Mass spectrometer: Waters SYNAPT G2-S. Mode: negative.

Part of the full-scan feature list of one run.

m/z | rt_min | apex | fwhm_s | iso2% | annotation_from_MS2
195.051 | 0.71 | 1.1e5 | 20 | - |
308.099 | 0.71 | 3.7e3 | 20 | - |
189.004 | 0.77 | 3.7e4 | 12 | - |
260.873 | 0.77 | 8.7e3 | 12 | - |
300.039 | 0.77 | 6.8e3 | 12 | - |
207.014 | 0.77 | 5.8e3 | 12 | - |
254.981 | 0.85 | 7.0e4 | 17 | - | C6H7O9S-
216.909 | 0.85 | 6.0e4 | 17 | - |
351.056 | 0.85 | 3.1e4 | 17 | - |
155.000 | 0.85 | 2.0e4 | 13 | - |
175.025 | 0.85 | 1.6e4 | 17 | - |
336.859 | 0.85 | 1.2e4 | 13 | - |
124.008 | 0.85 | 1.0e4 | 13 | - |
194.927 | 0.85 | 8.6e3 | 13 | - |
218.905 | 0.85 | 5.4e3 | 13 | - |
134.895 | 0.85 | 3.9e3 | 20 | - |
119.035 | 0.85 | 3.2e3 | 17 | - |
247.839 | 0.85 | 2.4e3 | 13 | - |
243.062 | 0.91 | 1.3e5 | 13 | - | Pseudouridine, C9H12N2O6 [M-H]-
167.021 | 0.91 | 8.4e4 | 17 | - |
264.988 | 0.91 | 7.7e3 | 20 | - |
190.018 | 0.91 | 7.1e3 | 17 | - |
191.020 | 0.99 | 9.9e5 | 12 | 1 |
111.009 | 0.99 | 4.0e5 | 12 | - |
405.028 | 0.99 | 8.2e4 | 12 | - |
310.968 | 0.99 | 2.4e4 | 15 | - |
130.999 | 0.99 | 6.8e3 | 12 | - |
430.918 | 0.99 | 3.1e3 | 15 | - |
173.009 | 1.05 | 4.5e4 | 29 | - |
128.035 | 1.05 | 3.8e4 | 12 | - |
188.002 | 1.05 | 2.3e4 | 20 | - |
268.997 | 1.05 | 1.5e4 | 20 | - |
332.951 | 1.05 | 1.3e4 | 17 | - |
424.048 | 1.05 | 7.0e3 | 17 | - |
108.045 | 1.05 | 3.1e3 | 61 | - |
133.051 | 1.05 | 2.6e3 | 29 | - |
293.034 | 1.05 | 2.2e3 | 15 | - |
348.923 | 1.05 | 2.1e3 | 12 | - |
129.019 | 1.11 | 2.9e4 | 20 | - |
281.027 | 1.11 | 8.3e3 | 29 | - |
